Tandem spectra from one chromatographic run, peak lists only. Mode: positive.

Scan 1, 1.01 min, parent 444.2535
444.2508|100
430.2569|69
427.2421|4
427.2179|23
413.3038|2
413.2019|11
412.3001|7
409.2223|2
407.2333|11
407.1836|88
407.1372|15
399.2474|10
399.2177|7
399.1964|51
385.1942|9
371.2007|6
371.1916|4
349.0884|4
343.1340|35
315.1455|8
315.1254|4
287.0685|2
279.1245|15
265.1545|10
253.1645|7
251.1273|82
245.1315|7
175.0575|7
151.0730|4
147.0632|4
135.0789|7
133.0642|50
121.0906|5
119.0842|79
71.0626|2
59.0628|18

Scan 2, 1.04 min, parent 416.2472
399.3486|4
399.1938|100
371.2077|18
344.3148|9
344.2365|3
343.1305|82
335.1245|20
327.0755|40
315.1324|11
299.2636|10
287.0654|16
281.1336|3
265.1296|8
263.1226|3
253.1592|3
235.1471|8
233.0355|6
231.0777|4
228.0934|3
227.0477|7
221.1518|3
175.0577|4
175.0148|7
157.0980|4
153.0723|5
147.1152|3
147.0661|5
136.0822|7
135.0794|12
133.0656|5
129.0553|3
120.0886|36
119.0855|80
118.0722|2
83.0505|7
69.0348|3

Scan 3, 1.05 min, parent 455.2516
439.2543|37
439.1991|87
439.1535|56
439.1286|5
436.3317|8
436.1598|41
419.3207|52
416.3381|26
416.2167|36
399.1931|86
398.2663|10
395.2372|5
386.3316|5
383.2899|22
344.3085|19
343.1441|14
343.1277|66
327.0827|9
327.0750|23
305.1714|9
305.1493|22
267.2135|4
261.1069|39
233.1495|4
184.0709|10
59.0617|100

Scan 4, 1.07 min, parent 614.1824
614.1790|100
612.2106|1
566.3192|36
566.2726|3
555.1646|16
548.3063|1
541.2035|1
515.3580|1
515.3080|5
502.3183|6
502.2849|1
496.1438|2
493.1744|3
474.2801|1
468.3092|2
468.2993|1
457.2570|3
449.1443|2
439.2442|4
415.2186|1
261.1126|1
184.0738|7

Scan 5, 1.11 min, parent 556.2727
556.2779|21
518.3221|100
500.3134|8
497.2057|5
184.0724|19

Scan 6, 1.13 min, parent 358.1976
358.1955|15
341.0938|100
335.0336|15
318.3242|14
318.3024|85
318.2777|14
318.2437|4
318.1216|14
313.1419|18
292.9904|43
283.2613|17
274.9716|10
256.2652|3
247.0589|10
215.0255|3
173.1304|11
152.0613|4
149.0252|17
123.0929|9
91.0621|4
59.0632|11

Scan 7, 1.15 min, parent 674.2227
674.2278|2
616.1757|12
614.1799|20
544.3378|54
526.3316|5
184.0727|100
124.9995|5

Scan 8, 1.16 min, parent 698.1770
698.1777|61
676.2247|3
674.5009|16
674.3607|5
674.2328|17
674.1954|3
656.1671|100
638.1593|4
626.1600|3
616.1768|46
614.2688|3
614.1769|64
594.1742|6
557.1566|4
555.1663|2
544.3385|43
526.3314|4
521.1381|9
511.1715|3
503.2982|3
498.1380|3
419.1839|2
184.0722|17

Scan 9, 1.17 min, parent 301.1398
301.1363|100
198.9873|11
132.9370|5

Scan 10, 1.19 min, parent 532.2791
532.2759|76
526.2890|57
516.3334|3
516.3008|24
508.2768|4
496.3301|7
473.2037|14
457.2292|13
385.2714|100
354.2802|4
104.1070|4

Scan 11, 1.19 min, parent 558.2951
558.2930|100
550.3568|1
532.3622|2
532.2761|37
526.3484|2
526.2873|16
516.3051|6
515.3584|1
508.2893|2
499.2569|1
499.2197|22
497.8805|1
496.3321|2
473.2068|9
457.2298|5
385.2712|22
337.2678|2
162.9538|5
86.1007|2

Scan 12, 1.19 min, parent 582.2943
582.2913|100
558.2914|43
532.2758|8
526.2876|3
523.2189|23
516.3002|1
499.2205|11
495.3366|1
473.2004|2
457.2264|1
385.2708|4
162.9547|4
104.1083|1

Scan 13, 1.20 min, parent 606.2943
606.2916|100
590.3186|89
582.2911|11
558.2874|2
547.2177|22
531.2468|63
523.2199|4
407.2544|5
385.2704|4
146.9806|2
104.1069|3

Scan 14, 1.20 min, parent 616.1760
616.1742|100
606.2911|17
590.3204|7
582.2971|1
557.1608|10
547.2194|4
531.2452|4
523.2125|1
498.1457|1

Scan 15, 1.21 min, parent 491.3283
491.3256|55
482.3230|100
482.1959|6
465.3815|2
464.3218|7
448.3398|46
447.3480|3
258.1061|2
184.0717|72
124.9981|4
104.1047|3

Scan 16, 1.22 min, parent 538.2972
491.3226|100
491.2953|4
482.4005|14
482.3208|74
482.2006|16
448.3546|11
448.3348|20
269.1440|4
184.0719|45
104.1086|4

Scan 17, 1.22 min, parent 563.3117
547.3463|100
546.3445|3
529.3351|8
526.3267|5
491.3206|5
491.2952|3
482.3291|4
343.1957|3
240.1001|3
187.0774|4
186.0764|9
185.0754|11
184.0727|21
104.1064|4

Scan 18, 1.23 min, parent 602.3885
602.3920|11
566.3198|94
544.3378|100
526.3276|4
507.2466|65
383.2570|4
361.2748|3
184.0721|22
146.9808|3

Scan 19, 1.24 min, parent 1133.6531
1133.6494|100
1110.6420|2
1109.6503|90
1109.4897|14
1087.6667|28
590.3186|12
566.3176|27
544.3354|3
542.3200|3
531.2466|3
507.2455|5

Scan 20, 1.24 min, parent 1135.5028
1135.5059|100
1133.6497|73
1133.5093|6
1109.6493|17
1109.4958|3
1087.6639|7
616.1721|6
590.3206|9
568.3370|11
566.3195|9
531.2449|2
507.2445|2

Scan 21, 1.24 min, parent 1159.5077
1159.5074|100
1136.5038|1
1135.6613|29
1135.5054|32
1133.6472|5
1133.5090|1
1109.6532|2
1088.1643|1
1087.6593|1
616.1741|8
590.3229|1
568.3374|5
566.3295|1

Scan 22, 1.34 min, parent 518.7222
502.3565|3
502.3198|9
501.4317|2
501.3116|6
500.3107|16
474.1930|6
473.1944|20
457.2425|3
337.2706|4
185.0778|5
184.0722|100
124.9987|5
104.1075|12
86.0976|5
60.0817|3

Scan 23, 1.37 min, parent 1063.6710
1063.6655|100
1060.2539|1
1039.6686|2
647.4381|1
623.4377|1
544.3386|13
526.3278|1
520.3383|13
502.3278|1
184.0726|1

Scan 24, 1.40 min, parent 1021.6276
1021.6226|42
544.3383|18
520.3389|100
502.3270|3
184.0725|2

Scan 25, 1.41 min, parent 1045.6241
1045.6224|67
1021.6205|9
544.3382|100
526.3304|3
520.3377|56
184.0725|3

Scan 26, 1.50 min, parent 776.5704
776.5693|100
774.0691|1
759.5452|1
616.1719|1
591.3566|12
547.3305|1
544.3367|25
526.3259|3
518.3151|1
221.1372|1
184.0723|7
177.1104|2
133.0846|3

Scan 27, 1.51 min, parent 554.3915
554.3901|11
546.3530|48
528.3431|7
496.3388|100
478.3288|4
184.0725|60

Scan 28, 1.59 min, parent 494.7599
478.3227|16
477.2090|16
435.1566|45
184.0699|100
125.0026|48
104.1099|7

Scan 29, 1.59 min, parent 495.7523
478.3282|76
419.2545|5
313.2732|14
258.1093|6
184.0728|100
166.0621|3
124.9997|11
104.1075|22
86.0975|6
60.0828|2

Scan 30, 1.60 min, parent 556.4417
556.4411|100
539.4141|5
522.3528|13
504.3427|1
498.3433|3
371.2274|37
327.2008|1
283.1743|1
221.1382|1
184.0732|13
177.1119|5
133.0854|9
89.0604|4

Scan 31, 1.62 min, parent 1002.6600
1002.6619|3
992.6726|8
991.6711|100
599.4390|2
518.3195|4
496.3394|54
478.3285|5
184.0735|4

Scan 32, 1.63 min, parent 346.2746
346.2725|100
329.0011|6
304.2335|3
302.0281|14
166.8345|4
145.0965|5
140.9980|3
133.1035|4
115.1207|6

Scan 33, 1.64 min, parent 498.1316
480.3338|46
479.3312|9
315.2790|4
314.2765|3
186.0772|28
185.0757|43
184.0730|100
124.9995|7
105.1105|8
104.1078|24
86.0970|4

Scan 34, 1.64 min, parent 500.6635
498.3435|100
497.3424|10
482.3357|3
480.3332|15
315.2796|3
187.0791|2
186.0774|16
185.0759|18
184.0728|41
125.0003|3

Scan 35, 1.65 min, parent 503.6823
500.3900|6
500.3485|100
498.3449|66
497.3430|6
486.3057|9
486.2883|4
482.3408|13
480.3370|12
444.2813|11
443.2600|2
400.2496|2
363.2891|27
362.2751|3
314.2750|4
216.0624|2
187.0786|5
186.0786|15
185.0745|10
184.0715|10
119.0847|2

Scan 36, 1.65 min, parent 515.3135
515.3114|100
504.3080|35
503.3510|18
503.3116|4
500.3490|24
498.3403|11
496.3412|6
486.2916|8
485.7747|8
479.3308|18
479.2576|4
478.3271|96
478.2583|19
475.2095|12
467.2039|6
449.1945|19
444.2698|7
437.1960|7
431.1942|4
419.2552|9
419.1900|5
364.0205|4
363.2881|16
334.9577|9
314.2746|6
313.2734|26
308.9436|4
295.2057|3
240.0978|10
216.9777|9
198.9670|9
184.0729|11
180.9573|5
162.9463|4
104.1073|64
86.0971|6

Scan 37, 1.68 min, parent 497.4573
495.7548|6
479.3315|66
420.2578|3
314.2769|9
313.2733|2
258.1092|3
185.0759|42
184.0731|100
124.9998|9
105.1108|9
104.1077|23
86.0977|5

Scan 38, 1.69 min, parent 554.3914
554.3898|9
512.4137|33
496.3384|100
495.3853|3
478.3295|5
327.1998|14
184.0724|14

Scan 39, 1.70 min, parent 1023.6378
1023.6447|64
763.4797|9
762.9794|11
570.3538|2
496.3381|100
478.3315|3

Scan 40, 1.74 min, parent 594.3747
594.3681|100
552.2902|1
535.2737|12
534.2833|16
522.3454|1
518.3193|1
517.3687|57
496.3364|1
478.2588|12
475.2127|5
467.2044|2
449.1967|7
437.1971|4
419.1844|3
411.2905|1
254.9940|1
216.9776|3
184.0722|30
104.1068|6

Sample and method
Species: Mus musculus
Sample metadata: time: 10 months; treatment: maternal Western diet plus BPA; material: plasma
Study: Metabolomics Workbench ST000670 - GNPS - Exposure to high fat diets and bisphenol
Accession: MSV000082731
